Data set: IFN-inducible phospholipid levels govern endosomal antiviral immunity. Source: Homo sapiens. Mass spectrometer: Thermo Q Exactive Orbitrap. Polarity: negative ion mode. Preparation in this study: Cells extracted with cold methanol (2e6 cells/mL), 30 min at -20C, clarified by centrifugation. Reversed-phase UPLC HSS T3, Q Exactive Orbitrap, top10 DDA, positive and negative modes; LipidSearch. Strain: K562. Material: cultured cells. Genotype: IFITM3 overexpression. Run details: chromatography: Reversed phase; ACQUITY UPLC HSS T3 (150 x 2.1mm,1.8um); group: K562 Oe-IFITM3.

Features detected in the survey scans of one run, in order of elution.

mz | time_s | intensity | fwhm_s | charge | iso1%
279.165 | 528 | 4.3e3 | 12 | - | -
283.257 | 528 | 3.9e3 | 15 | - | -
432.196 | 529 | 5.1e3 | 16 | - | -
307.079 | 529 | 4.7e3 | 7 | - | -
808.516 | 529 | 4.2e3 | 6 | - | -
233.868 | 529 | 3.8e3 | 6 | - | -
471.382 | 529 | 6.4e3 | 4 | - | -
172.142 | 529 | 4.4e3 | 23 | - | -
656.193 | 529 | 4.1e3 | 16 | - | -
421.301 | 530 | 5.4e3 | 53 | - | -
171.957 | 530 | 4.5e3 | 21 | - | -
165.067 | 530 | 4.3e3 | 23 | - | -
701.515 | 531 | 6.7e3 | 47 | - | -
159.066 | 531 | 4.9e3 | 6 | - | -
181.087 | 531 | 4.3e3 | 16 | - | -
168.103 | 531 | 4.3e3 | 8 | - | -
215.005 | 531 | 4.0e3 | 24 | - | -
447.298 | 531 | 6.2e3 | 11 | - | -
811.535 | 531 | 5.2e3 | 15 | - | -
237.951 | 532 | 9.2e3 | 44 | - | -
638.182 | 532 | 5.2e3 | 24 | - | -
161.936 | 532 | 4.3e3 | 5 | - | -
585.354 | 533 | 1.0e4 | 5 | - | -
353.308 | 533 | 5.0e3 | 8 | - | -
206.007 | 533 | 4.7e3 | 31 | - | -
844.610 | 533 | 4.2e3 | 10 | - | -
325.169 | 533 | 4.0e3 | 10 | - | -
505.150 | 533 | 3.8e3 | 3 | - | -
650.368 | 533 | 7.6e3 | 4 | - | -
813.551 | 533 | 6.1e3 | 42 | - | -
833.614 | 533 | 4.9e3 | 25 | - | -
383.145 | 533 | 4.3e3 | 22 | - | -
253.145 | 533 | 4.2e3 | 4 | - | -
1281.002 | 534 | 4.1e3 | 6 | - | -
235.954 | 534 | 4.0e3 | 9 | - | -
874.714 | 535 | 5.6e3 | 32 | - | -
156.066 | 535 | 4.4e3 | 16 | - | -
296.261 | 535 | 4.8e3 | 9 | - | -
236.097 | 535 | 4.8e3 | 6 | - | -
158.090 | 535 | 4.2e3 | 7 | - | -
270.861 | 535 | 4.1e3 | 7 | - | -
182.988 | 536 | 5.6e3 | 42 | - | -
195.139 | 536 | 4.0e3 | 5 | - | -
504.278 | 536 | 7.3e3 | 12 | - | -
210.067 | 536 | 5.2e3 | 3 | - | -
236.931 | 536 | 4.4e3 | 11 | - | -
193.087 | 536 | 4.1e3 | 14 | - | -
531.331 | 537 | 9.0e3 | 3 | - | -
397.334 | 537 | 8.1e3 | 3 | - | -
325.169 | 537 | 5.3e3 | 7 | - | -
834.532 | 537 | 5.0e3 | 15 | - | -
162.939 | 537 | 4.3e3 | 9 | - | -
575.241 | 537 | 4.2e3 | 14 | - | -
655.446 | 538 | 1.7e4 | 4 | 1 | 43
511.150 | 538 | 7.1e3 | 87 | - | -
253.182 | 538 | 7.1e3 | 45 | - | -
507.374 | 538 | 4.9e3 | 6 | - | -
847.629 | 538 | 4.4e3 | 14 | - | -
178.966 | 538 | 3.8e3 | 10 | - | -
438.939 | 538 | 3.8e3 | 9 | - | -
180.879 | 539 | 5.0e3 | 64 | - | -
380.161 | 539 | 4.4e3 | 12 | - | -
271.193 | 539 | 3.8e3 | 6 | - | -
227.042 | 539 | 4.8e3 | 6 | - | -
790.599 | 539 | 4.1e3 | 19 | - | -
192.103 | 539 | 4.0e3 | 6 | - | -
471.335 | 540 | 5.5e3 | 4 | - | -
253.145 | 540 | 5.2e3 | 6 | - | -
527.292 | 541 | 5.8e3 | 25 | - | -
289.947 | 541 | 5.3e3 | 16 | - | -
407.917 | 541 | 5.0e3 | 15 | - | -
838.561 | 542 | 6.8e3 | 37 | - | -
580.214 | 542 | 6.6e3 | 33 | - | -
489.192 | 542 | 4.8e3 | 11 | - | -
804.615 | 542 | 3.8e3 | 4 | - | -
195.103 | 542 | 3.8e3 | 7 | - | -
480.311 | 542 | 1.1e4 | 6 | - | -
250.146 | 542 | 1.1e4 | 23 | - | -
808.516 | 542 | 5.9e3 | 5 | - | -
220.955 | 542 | 5.7e3 | 93 | - | -
802.564 | 542 | 5.5e3 | 14 | - | -
180.923 | 542 | 5.4e3 | 129 | - | -
209.005 | 542 | 5.3e3 | 17 | - | -
538.166 | 542 | 5.2e3 | 19 | - | -
599.252 | 542 | 5.1e3 | 34 | - | -
169.098 | 542 | 4.9e3 | 8 | - | -
551.196 | 542 | 4.4e3 | 10 | - | -
284.992 | 542 | 4.2e3 | 12 | - | -
247.893 | 542 | 3.9e3 | 7 | - | -
230.140 | 542 | 3.9e3 | 6 | - | -
311.224 | 542 | 6.1e3 | 61 | - | -
182.861 | 542 | 5.6e3 | 5 | - | -
297.208 | 542 | 4.4e3 | 10 | - | -
203.991 | 542 | 3.9e3 | 4 | - | -
651.342 | 543 | 5.8e3 | 9 | - | -
570.341 | 543 | 5.5e3 | 27 | - | -
507.380 | 543 | 5.2e3 | 7 | - | -
203.941 | 543 | 4.9e3 | 16 | - | -
358.996 | 543 | 4.0e3 | 4 | - | -
251.203 | 544 | 5.2e3 | 4 | - | -
223.935 | 544 | 5.2e3 | 33 | - | -
208.940 | 544 | 5.1e3 | 8 | - | -
701.418 | 544 | 4.9e3 | 12 | - | -
232.925 | 544 | 4.6e3 | 4 | - | -
481.286 | 544 | 4.1e3 | 7 | - | -
615.461 | 546 | 2.4e4 | 5 | - | -
422.216 | 546 | 2.4e4 | 6 | - | -
472.242 | 546 | 1.6e4 | 109 | - | -
361.249 | 546 | 1.3e4 | 5 | - | -
729.414 | 546 | 1.3e4 | 8 | - | -
499.184 | 546 | 1.2e4 | 8 | - | -
487.228 | 546 | 1.1e4 | 9 | - | -
513.200 | 546 | 8.1e3 | 8 | - | -
555.220 | 546 | 7.8e3 | 5 | - | -
158.978 | 546 | 7.2e3 | 11 | - | -
270.861 | 546 | 6.9e3 | 7 | - | -
516.175 | 546 | 6.4e3 | 8 | - | -
409.148 | 546 | 6.4e3 | 13 | - | -
397.150 | 546 | 5.9e3 | 16 | - | -
325.313 | 546 | 5.6e3 | 67 | - | -
295.139 | 546 | 5.6e3 | 19 | - | -
237.150 | 546 | 5.3e3 | 160 | - | -
313.193 | 548 | 3.1e4 | 6 | - | -
419.241 | 548 | 2.6e4 | 8 | - | -
657.374 | 548 | 2.4e4 | 5 | - | -
417.181 | 548 | 2.4e4 | 8 | - | -
359.085 | 548 | 1.9e4 | 12 | - | -
509.149 | 548 | 1.8e4 | 71 | - | -
418.178 | 548 | 1.8e4 | 8 | - | -
353.165 | 548 | 1.8e4 | 8 | - | -
760.517 | 548 | 1.7e4 | 164 | - | -
272.884 | 548 | 1.6e4 | 29 | - | -
176.895 | 548 | 1.5e4 | 8 | - | -
519.178 | 548 | 1.5e4 | 31 | - | -
413.224 | 548 | 1.4e4 | 6 | - | -
553.179 | 548 | 1.4e4 | 15 | 1 | 35
172.958 | 548 | 1.3e4 | 305 | - | -
353.211 | 548 | 1.2e4 | 5 | - | -
402.133 | 548 | 1.2e4 | 13 | - | -
461.099 | 548 | 1.2e4 | 13 | - | -
399.208 | 548 | 1.1e4 | 8 | - | -
419.176 | 548 | 1.1e4 | 5 | - | -
395.196 | 548 | 1.0e4 | 5 | - | -
162.019 | 548 | 1.0e4 | 171 | - | -
771.461 | 548 | 9.9e3 | 7 | - | -
435.169 | 548 | 9.3e3 | 5 | - | -
597.402 | 548 | 8.6e3 | 7 | - | -
192.911 | 548 | 8.3e3 | 13 | - | -
434.171 | 548 | 8.1e3 | 10 | - | -
500.183 | 548 | 8.1e3 | 7 | - | -
239.872 | 548 | 7.7e3 | 52 | - | -
315.190 | 548 | 7.5e3 | 5 | - | -
575.186 | 548 | 7.1e3 | 13 | - | -
774.532 | 548 | 7.0e3 | 45 | - | -
266.152 | 548 | 6.5e3 | 21 | - | -
163.087 | 548 | 6.5e3 | 33 | - | -
339.328 | 548 | 6.4e3 | 43 | - | -
150.889 | 548 | 6.0e3 | 29 | - | -
189.861 | 548 | 6.0e3 | 10 | - | -
422.081 | 548 | 5.8e3 | 18 | - | -
160.979 | 548 | 5.7e3 | 26 | - | -
315.182 | 548 | 5.6e3 | 7 | - | -
167.071 | 548 | 5.6e3 | 25 | - | -
353.201 | 548 | 5.3e3 | 19 | - | -
269.862 | 548 | 5.2e3 | 9 | - | -
439.127 | 548 | 4.9e3 | 19 | - | -
269.152 | 548 | 4.8e3 | 9 | - | -
448.139 | 548 | 4.7e3 | 15 | - | -
503.151 | 549 | 7.2e3 | 18 | - | -
533.193 | 549 | 7.1e3 | 24 | - | -
315.895 | 549 | 6.7e3 | 9 | - | -
241.120 | 549 | 6.6e3 | 18 | - | -
311.151 | 549 | 6.2e3 | 89 | - | -
169.098 | 549 | 5.9e3 | 16 | - | -
283.139 | 549 | 5.8e3 | 41 | - | -
485.167 | 549 | 5.7e3 | 14 | - | -
242.185 | 549 | 4.6e3 | 16 | - | -
774.568 | 551 | 6.2e3 | 24 | - | -
211.109 | 551 | 5.4e3 | 15 | - | -
195.139 | 551 | 4.8e3 | 26 | - | -
367.360 | 551 | 4.8e3 | 9 | - | -
1180.007 | 552 | 9.0e3 | 141 | - | -
160.072 | 552 | 6.0e3 | 46 | - | -
418.216 | 552 | 5.3e3 | 29 | - | -
651.342 | 552 | 4.5e3 | 11 | - | -
844.611 | 552 | 4.2e3 | 7 | - | -
223.029 | 553 | 3.1e4 | 4 | - | -
393.297 | 553 | 1.6e4 | 144 | - | -
491.320 | 553 | 1.5e4 | 13 | - | -
365.248 | 553 | 1.0e4 | 4 | - | -
507.149 | 553 | 8.9e3 | 99 | - | -
508.150 | 553 | 7.1e3 | 62 | - | -
213.866 | 553 | 3.8e3 | 5 | - | -
311.137 | 554 | 4.4e3 | 4 | - | -
778.578 | 555 | 6.3e3 | 16 | - | -
475.201 | 555 | 6.2e3 | 10 | - | -
451.088 | 555 | 6.2e3 | 29 | - | -
745.561 | 555 | 6.2e3 | 57 | - | -
699.500 | 555 | 5.8e3 | 11 | - | -
243.197 | 555 | 5.7e3 | 21 | - | -
